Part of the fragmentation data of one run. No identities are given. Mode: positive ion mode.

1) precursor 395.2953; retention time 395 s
ions = [
    (101.052,18),
    (187.078,9),
    (190.106,11),
    (193.122,12),
    (223.152,10),
    (225.124,9),
    (232.214,9),
    (233.230,12),
    (251.235,15),
    (253.185,18),
    (267.267,8),
    (268.210,10),
    (269.250,15),
    (274.293,16),
    (284.192,12),
    (337.231,10),
    (337.263,9),
    (338.225,14),
    (339.226,12),
    (341.246,10),
    (343.266,9),
    (353.218,10),
    (353.280,29),
    (374.298,10),
    (375.143,9),
    (393.291,13),
    (393.308,12),
    (395.295,100)
]

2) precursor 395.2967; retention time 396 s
ions = [
    (101.071,12),
    (109.093,10),
    (111.085,8),
    (139.039,11),
    (177.056,11),
    (199.040,8),
    (223.164,9),
    (237.184,11),
    (247.294,13),
    (249.260,12),
    (250.225,10),
    (251.234,12),
    (265.091,10),
    (277.129,9),
    (299.197,11),
    (313.213,8),
    (322.242,10),
    (322.716,10),
    (325.244,10),
    (335.262,12),
    (339.232,10),
    (341.254,23),
    (342.252,10),
    (351.253,8),
    (355.277,9),
    (360.268,15),
    (393.284,9),
    (395.299,100)
]

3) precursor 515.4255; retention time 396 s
ions = [
    (85.097,32),
    (111.116,33),
    (175.016,28),
    (175.140,28),
    (185.190,34),
    (199.106,25),
    (239.113,69),
    (243.879,37),
    (248.127,33),
    (263.133,27),
    (277.213,100),
    (341.285,26),
    (350.278,30),
    (353.161,26),
    (357.763,32),
    (359.282,30),
    (359.776,40),
    (368.289,51),
    (368.792,34),
    (369.286,29),
    (370.327,26),
    (387.249,46),
    (407.294,34),
    (439.255,27),
    (475.390,28),
    (477.220,26),
    (483.322,34),
    (515.432,75)
]

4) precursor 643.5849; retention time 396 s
ions = [
    (153.007,26),
    (155.019,28),
    (171.016,33),
    (213.120,14),
    (217.121,16),
    (237.131,13),
    (245.115,14),
    (310.228,15),
    (314.218,16),
    (319.229,31),
    (322.240,13),
    (327.270,13),
    (330.252,12),
    (337.132,12),
    (349.272,12),
    (350.293,12),
    (351.793,14),
    (367.270,26),
    (369.278,22),
    (378.270,15),
    (391.310,35),
    (439.178,13),
    (442.158,15),
    (477.856,15),
    (606.790,13),
    (640.543,18),
    (641.557,15),
    (643.581,100)
]

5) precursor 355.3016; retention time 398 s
ions = [
    (99.044,17),
    (109.044,19),
    (109.102,15),
    (111.084,14),
    (155.009,16),
    (157.031,14),
    (159.084,37),
    (161.096,17),
    (197.134,15),
    (203.137,14),
    (205.169,11),
    (220.940,17),
    (227.201,21),
    (231.212,13),
    (240.929,17),
    (255.152,15),
    (279.323,15),
    (295.228,12),
    (297.189,12),
    (324.323,14),
    (327.765,17),
    (335.259,11),
    (339.316,13),
    (340.235,17),
    (341.322,20),
    (353.233,17),
    (353.278,37),
    (355.300,100)
]

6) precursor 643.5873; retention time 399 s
ions = [
    (155.017,12),
    (163.104,12),
    (171.014,38),
    (172.013,15),
    (173.029,15),
    (177.117,14),
    (195.103,11),
    (209.179,13),
    (296.216,11),
    (300.299,12),
    (314.236,15),
    (321.245,23),
    (333.283,15),
    (335.260,13),
    (335.292,17),
    (367.265,32),
    (368.266,14),
    (371.285,13),
    (381.179,11),
    (391.315,31),
    (401.241,11),
    (403.215,12),
    (407.296,19),
    (478.401,13),
    (481.330,12),
    (641.309,15),
    (641.581,26),
    (643.584,100)
]

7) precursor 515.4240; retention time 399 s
ions = [
    (173.081,39),
    (176.139,36),
    (184.098,39),
    (187.091,36),
    (200.926,49),
    (214.003,34),
    (224.058,38),
    (233.142,37),
    (239.116,73),
    (242.125,54),
    (288.269,33),
    (311.160,34),
    (322.756,43),
    (335.201,36),
    (342.278,32),
    (350.285,75),
    (353.198,34),
    (360.345,35),
    (368.289,100),
    (368.792,83),
    (369.279,37),
    (418.233,33),
    (434.275,36),
    (435.220,39),
    (453.226,36),
    (513.295,33),
    (513.381,51),
    (515.421,52)
]

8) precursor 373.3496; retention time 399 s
ions = [
    (83.046,26),
    (95.086,48),
    (96.087,24),
    (161.052,27),
    (172.114,26),
    (173.124,24),
    (176.123,27),
    (263.244,22),
    (285.228,30),
    (291.154,34),
    (309.280,25),
    (318.284,23),
    (319.224,28),
    (321.247,27),
    (331.297,100),
    (331.320,79),
    (338.862,22),
    (341.767,27),
    (349.320,25),
    (355.127,25),
    (355.303,75),
    (356.112,23),
    (357.153,23),
    (363.186,24),
    (364.246,27),
    (370.289,23),
    (371.294,44),
    (371.330,25)
]

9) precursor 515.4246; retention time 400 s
ions = [
    (171.017,47),
    (180.113,17),
    (199.082,15),
    (201.121,16),
    (207.141,17),
    (221.136,16),
    (224.137,18),
    (263.198,17),
    (285.112,17),
    (291.232,18),
    (328.205,15),
    (346.246,19),
    (350.275,23),
    (350.384,16),
    (359.282,15),
    (364.768,16),
    (368.284,100),
    (368.784,20),
    (378.307,19),
    (389.009,16),
    (401.245,19),
    (407.304,20),
    (475.404,42),
    (493.236,17),
    (497.380,33),
    (500.427,16),
    (513.367,32),
    (515.418,16)
]

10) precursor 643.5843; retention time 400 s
ions = [
    (155.017,15),
    (169.123,9),
    (171.014,38),
    (172.012,16),
    (203.123,10),
    (283.273,11),
    (287.354,9),
    (310.236,11),
    (318.709,10),
    (327.224,10),
    (327.268,10),
    (333.278,20),
    (334.318,11),
    (337.245,19),
    (350.283,15),
    (355.221,12),
    (365.258,10),
    (367.264,37),
    (368.273,12),
    (369.257,11),
    (391.307,37),
    (392.312,12),
    (401.259,14),
    (407.305,23),
    (408.307,10),
    (477.912,9),
    (640.557,17),
    (643.588,100)
]

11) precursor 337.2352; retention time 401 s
ions = [
    (89.058,9),
    (97.004,8),
    (125.022,25),
    (133.082,7),
    (139.037,61),
    (140.049,8),
    (151.093,9),
    (165.051,23),
    (166.058,15),
    (179.069,18),
    (181.097,7),
    (193.081,8),
    (206.976,9),
    (224.150,8),
    (226.071,9),
    (237.120,7),
    (279.196,8),
    (279.228,9),
    (291.306,14),
    (315.242,9),
    (319.256,12),
    (319.296,8),
    (322.280,6),
    (326.725,8),
    (335.122,6),
    (335.222,11),
    (335.284,12),
    (337.237,100)
]

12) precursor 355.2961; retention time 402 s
ions = [
    (95.017,12),
    (103.078,12),
    (109.098,10),
    (165.163,9),
    (171.114,9),
    (179.116,12),
    (181.155,10),
    (186.998,12),
    (219.138,9),
    (245.228,7),
    (253.227,14),
    (257.214,7),
    (260.112,14),
    (261.221,7),
    (289.150,7),
    (289.248,11),
    (295.221,14),
    (303.264,8),
    (311.202,9),
    (317.202,8),
    (335.187,8),
    (336.363,11),
    (337.293,10),
    (338.214,8),
    (338.316,7),
    (339.283,7),
    (353.288,69),
    (355.291,100)
]

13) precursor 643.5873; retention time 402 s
ions = [
    (153.016,14),
    (171.015,51),
    (295.218,13),
    (301.225,17),
    (306.206,13),
    (321.243,18),
    (322.254,15),
    (324.728,13),
    (324.754,14),
    (325.222,13),
    (327.268,20),
    (329.889,13),
    (337.207,17),
    (347.266,18),
    (356.186,13),
    (365.216,13),
    (367.263,64),
    (368.277,18),
    (369.274,21),
    (391.301,29),
    (405.282,17),
    (407.305,29),
    (460.850,14),
    (560.456,17),
    (640.551,16),
    (641.398,17),
    (641.560,25),
    (643.589,100)
]

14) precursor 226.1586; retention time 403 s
ions = [
    (95.085,13),
    (105.034,4),
    (107.069,4),
    (125.067,4),
    (134.095,4),
    (143.148,4),
    (165.169,5),
    (167.059,3),
    (169.159,5),
    (182.076,2),
    (184.109,3),
    (191.148,2),
    (191.184,5),
    (193.169,4),
    (195.032,5),
    (226.159,100)
]

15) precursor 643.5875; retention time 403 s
ions = [
    (137.009,15),
    (153.004,10),
    (171.015,71),
    (196.102,8),
    (271.153,9),
    (295.222,9),
    (305.242,24),
    (315.217,13),
    (319.218,11),
    (324.224,10),
    (327.270,9),
    (333.278,11),
    (335.283,10),
    (341.270,10),
    (347.263,8),
    (359.277,10),
    (365.311,9),
    (367.260,53),
    (368.270,17),
    (375.285,8),
    (391.309,32),
    (405.286,10),
    (407.306,11),
    (477.866,10),
    (480.322,8),
    (640.552,16),
    (641.544,19),
    (643.588,100)
]

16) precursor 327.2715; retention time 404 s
ions = [
    (77.006,3),
    (95.016,11),
    (97.017,1),
    (97.102,1),
    (109.107,1),
    (111.076,1),
    (113.027,3),
    (117.037,1),
    (121.014,1),
    (123.119,1),
    (131.052,1),
    (143.087,1),
    (153.161,1),
    (221.222,1),
    (225.119,1),
    (231.180,1),
    (241.111,1),
    (249.259,3),
    (251.271,2),
    (266.221,1),
    (308.219,3),
    (309.205,2),
    (309.266,1),
    (310.264,2),
    (310.308,1),
    (311.293,1),
    (325.244,1),
    (327.272,100)
]

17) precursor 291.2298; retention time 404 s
ions = [
    (85.060,12),
    (101.067,14),
    (108.087,18),
    (123.108,9),
    (135.107,20),
    (153.091,13),
    (161.100,23),
    (236.119,11),
    (237.107,26),
    (241.107,13),
    (247.207,13),
    (249.180,17),
    (262.020,6),
    (267.045,23),
    (273.202,11),
    (275.204,11),
    (275.262,21),
    (289.237,6),
    (289.289,24),
    (291.234,100)
]

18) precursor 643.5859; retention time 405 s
ions = [
    (137.007,8),
    (153.003,18),
    (155.020,16),
    (171.013,36),
    (189.043,9),
    (228.988,8),
    (279.230,8),
    (303.747,9),
    (319.223,10),
    (322.249,8),
    (323.714,8),
    (324.725,10),
    (336.202,8),
    (337.235,23),
    (343.281,10),
    (363.264,9),
    (365.246,7),
    (367.265,43),
    (369.273,9),
    (388.797,8),
    (391.304,13),
    (401.232,11),
    (407.303,26),
    (584.972,7),
    (640.526,11),
    (640.555,9),
    (641.568,12),
    (643.586,100)
]

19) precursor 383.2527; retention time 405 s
ions = [
    (79.000,11),
    (97.013,13),
    (105.035,9),
    (129.042,10),
    (130.052,10),
    (145.038,9),
    (157.085,13),
    (201.064,7),
    (203.138,8),
    (216.134,14),
    (219.106,9),
    (227.111,11),
    (235.083,10),
    (253.106,12),
    (256.211,8),
    (258.248,8),
    (277.215,8),
    (301.188,11),
    (309.181,8),
    (320.305,7),
    (327.282,13),
    (337.136,8),
    (339.240,8),
    (363.290,7),
    (367.219,7),
    (367.308,13),
    (381.245,100),
    (381.332,58)
]

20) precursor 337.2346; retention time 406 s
ions = [
    (95.016,9),
    (97.006,13),
    (109.026,19),
    (125.026,19),
    (138.105,8),
    (151.041,7),
    (151.099,29),
    (152.101,9),
    (165.054,20),
    (170.116,8),
    (179.071,8),
    (193.081,10),
    (213.212,9),
    (247.138,8),
    (275.258,7),
    (278.216,9),
    (288.724,9),
    (304.266,8),
    (317.206,7),
    (317.286,13),
    (319.283,62),
    (321.233,11),
    (321.277,7),
    (321.314,7),
    (335.209,15),
    (335.254,12),
    (335.294,14),
    (337.236,100)
]

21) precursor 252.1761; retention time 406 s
ions = [
    (101.058,19),
    (109.101,44),
    (117.090,22),
    (127.151,15),
    (154.158,20),
    (164.029,14),
    (171.183,17),
    (179.179,4),
    (191.985,17),
    (193.087,16),
    (221.078,11),
    (221.117,21),
    (223.157,21),
    (233.016,21),
    (235.246,13),
    (236.146,91),
    (237.144,42),
    (237.190,19),
    (252.178,100)
]

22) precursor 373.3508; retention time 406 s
ions = [
    (109.105,11),
    (117.075,10),
    (119.011,9),
    (137.135,10),
    (147.061,10),
    (167.085,9),
    (176.124,14),
    (184.175,8),
    (199.152,10),
    (203.134,12),
    (205.165,11),
    (209.183,8),
    (251.282,11),
    (271.125,10),
    (312.260,9),
    (314.240,8),
    (315.195,9),
    (323.771,10),
    (331.304,100),
    (332.310,30),
    (333.316,9),
    (345.722,8),
    (349.306,21),
    (351.786,8),
    (355.305,12),
    (356.317,12),
    (371.248,16),
    (371.303,29)
]

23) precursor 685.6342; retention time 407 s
ions = [
    (137.009,8),
    (153.004,12),
    (155.021,9),
    (171.015,28),
    (173.017,5),
    (201.130,7),
    (337.237,8),
    (345.214,7),
    (348.262,5),
    (353.288,21),
    (357.266,20),
    (357.764,4),
    (361.285,6),
    (366.767,5),
    (367.281,7),
    (367.769,5),
    (368.265,5),
    (385.264,5),
    (391.308,60),
    (392.307,5),
    (393.308,10),
    (405.265,4),
    (407.308,7),
    (523.408,4),
    (523.428,5),
    (643.589,46),
    (644.592,17),
    (685.635,100)
]

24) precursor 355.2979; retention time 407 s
ions = [
    (95.018,14),
    (97.106,8),
    (100.112,7),
    (109.104,10),
    (151.109,10),
    (152.103,7),
    (165.163,9),
    (187.075,9),
    (194.132,9),
    (209.170,8),
    (231.095,6),
    (245.114,5),
    (291.255,5),
    (295.200,6),
    (317.251,9),
    (320.235,8),
    (321.290,8),
    (326.185,8),
    (327.163,6),
    (336.148,7),
    (339.271,7),
    (342.314,8),
    (353.192,9),
    (353.234,6),
    (353.285,66),
    (353.355,11),
    (353.412,7),
    (355.297,100)
]

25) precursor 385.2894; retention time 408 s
ions = [
    (101.074,11),
    (111.116,12),
    (120.055,12),
    (136.116,16),
    (143.014,24),
    (151.153,10),
    (160.024,13),
    (175.136,12),
    (190.954,9),
    (192.119,9),
    (213.101,14),
    (283.246,11),
    (286.153,13),
    (287.136,9),
    (289.278,10),
    (305.182,12),
    (306.275,15),
    (327.276,32),
    (332.265,9),
    (351.277,10),
    (351.325,9),
    (357.272,10),
    (357.760,10),
    (368.308,11),
    (369.348,10),
    (383.259,46),
    (383.290,27),
    (385.291,100)
]

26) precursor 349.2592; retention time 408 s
ions = [
    (85.064,3),
    (117.089,3),
    (137.008,10),
    (153.005,5),
    (155.003,5),
    (155.022,9),
    (171.015,48),
    (173.006,3),
    (181.035,3),
    (183.211,4),
    (205.105,5),
    (206.110,3),
    (221.100,7),
    (223.118,28),
    (224.123,7),
    (239.115,36),
    (240.118,6),
    (241.113,3),
    (307.213,100),
    (308.215,17),
    (309.213,6),
    (329.280,8),
    (330.281,4),
    (331.241,3),
    (331.306,4),
    (333.312,4),
    (347.254,8),
    (349.260,97)
]

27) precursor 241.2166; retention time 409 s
ions = [
    (88.990,56),
    (93.072,90),
    (97.096,65),
    (97.117,76),
    (111.088,65),
    (113.096,53),
    (123.121,74),
    (129.021,73),
    (134.091,46),
    (176.984,43),
    (180.020,40),
    (188.115,66),
    (195.123,34),
    (199.173,42),
    (205.192,44),
    (209.101,60),
    (210.131,90),
    (213.068,42),
    (220.074,21),
    (223.209,100),
    (224.213,56),
    (225.113,55),
    (229.087,19)
]

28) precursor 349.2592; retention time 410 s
ions = [
    (104.985,2),
    (118.998,2),
    (137.009,4),
    (151.096,3),
    (151.115,2),
    (153.002,5),
    (154.006,2),
    (155.021,3),
    (171.013,20),
    (172.014,3),
    (205.127,2),
    (222.102,2),
    (223.119,26),
    (224.118,5),
    (239.115,29),
    (240.117,3),
    (241.110,3),
    (245.089,2),
    (291.228,2),
    (293.250,2),
    (307.212,64),
    (308.216,18),
    (309.204,3),
    (331.298,4),
    (332.301,3),
    (347.216,3),
    (347.253,8),
    (349.259,100)
]

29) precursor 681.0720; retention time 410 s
ions = [
    (194.135,11),
    (204.125,10),
    (212.146,11),
    (233.143,12),
    (337.239,41),
    (341.780,19),
    (349.281,13),
    (350.282,46),
    (350.770,15),
    (353.288,27),
    (359.283,86),
    (359.781,29),
    (360.277,13),
    (364.252,10),
    (367.265,100),
    (368.285,95),
    (368.788,64),
    (369.284,39),
    (370.270,14),
    (387.264,15),
    (395.298,11),
    (515.421,33),
    (515.925,96),
    (516.433,12),
    (516.938,17),
    (553.930,10),
    (643.584,10),
    (677.481,12)
]

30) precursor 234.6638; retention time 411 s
ions = [
    (88.966,27),
    (95.089,39),
    (101.057,20),
    (109.104,44),
    (123.052,26),
    (149.045,28),
    (156.116,37),
    (164.104,20),
    (167.058,28),
    (169.034,83),
    (174.020,31),
    (175.060,33),
    (181.093,31),
    (191.097,41),
    (193.192,35),
    (204.118,41),
    (212.145,100),
    (221.147,5)
]

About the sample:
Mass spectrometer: maXis
Method: C18 reverse phase, ESI positive, maXis
Run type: blank
Title: Shiseido skin samples
Repository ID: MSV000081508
